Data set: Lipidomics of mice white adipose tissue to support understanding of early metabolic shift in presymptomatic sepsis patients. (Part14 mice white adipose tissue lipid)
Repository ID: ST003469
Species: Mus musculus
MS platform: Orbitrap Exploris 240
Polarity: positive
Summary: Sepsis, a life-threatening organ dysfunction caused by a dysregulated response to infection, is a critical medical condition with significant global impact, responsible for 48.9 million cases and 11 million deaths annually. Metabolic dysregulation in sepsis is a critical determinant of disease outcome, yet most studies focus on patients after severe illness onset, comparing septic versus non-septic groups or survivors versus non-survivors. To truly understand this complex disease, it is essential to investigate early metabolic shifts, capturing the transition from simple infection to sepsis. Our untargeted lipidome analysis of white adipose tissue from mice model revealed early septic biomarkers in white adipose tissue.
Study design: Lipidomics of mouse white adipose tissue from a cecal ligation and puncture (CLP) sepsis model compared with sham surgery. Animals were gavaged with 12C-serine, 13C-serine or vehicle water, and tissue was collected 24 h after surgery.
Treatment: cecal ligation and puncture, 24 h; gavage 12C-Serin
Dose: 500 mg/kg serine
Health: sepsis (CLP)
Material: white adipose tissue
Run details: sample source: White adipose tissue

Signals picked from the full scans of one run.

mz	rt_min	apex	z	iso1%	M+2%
241.215	0.55	2.1e6	2	26	-
521.335	0.56	1.1e6	1	24	-
219.712	0.56	9.9e5	2	26	-
221.170	0.56	8.9e5	-	-	-
256.850	0.56	8.9e5	-	-	-
362.759	0.56	5.5e5	-	-	-
441.332	0.56	3.5e5	-	-	-
241.204	0.56	3.1e5	-	-	-
302.196	0.57	1.4e6	1	20	-
239.248	0.57	1.2e6	-	-	-
768.537	0.57	1.2e6	1	44	-
200.176	0.57	7.2e5	-	-	-
520.333	0.57	6.0e5	-	-	-
237.233	0.57	4.7e5	-	-	-
225.233	0.57	4.4e5	-	-	-
229.227	0.57	3.9e5	-	-	-
608.385	0.57	2.9e5	-	-	-
652.412	0.57	2.7e5	-	-	-
288.922	0.57	2.5e5	-	-	-
696.437	0.57	2.4e5	-	-	-
388.254	0.58	7.5e5	-	-	-
476.307	0.58	6.4e5	-	-	-
432.280	0.58	6.3e5	-	-	-
344.228	0.58	5.5e5	-	-	-
327.201	0.58	4.7e5	-	-	-
564.359	0.58	3.8e5	-	-	-
267.001	0.73	1.7e6	-	-	-
272.060	0.73	1.4e6	-	-	-
421.317	0.73	1.3e6	-	-	-
274.057	0.73	8.7e5	-	-	-
463.364	0.74	2.0e6	-	-	-
678.301	0.74	5.3e5	-	-	-
516.332	0.75	2.1e6	1	30	-
635.316	0.75	1.9e6	-	-	-
446.254	0.75	1.8e6	-	-	-
325.026	0.75	1.8e6	-	-	-
473.265	0.75	1.3e6	-	-	-
636.319	0.75	1.2e6	-	-	-
279.122	0.75	8.8e5	-	-	-
362.290	0.75	5.6e5	-	-	-
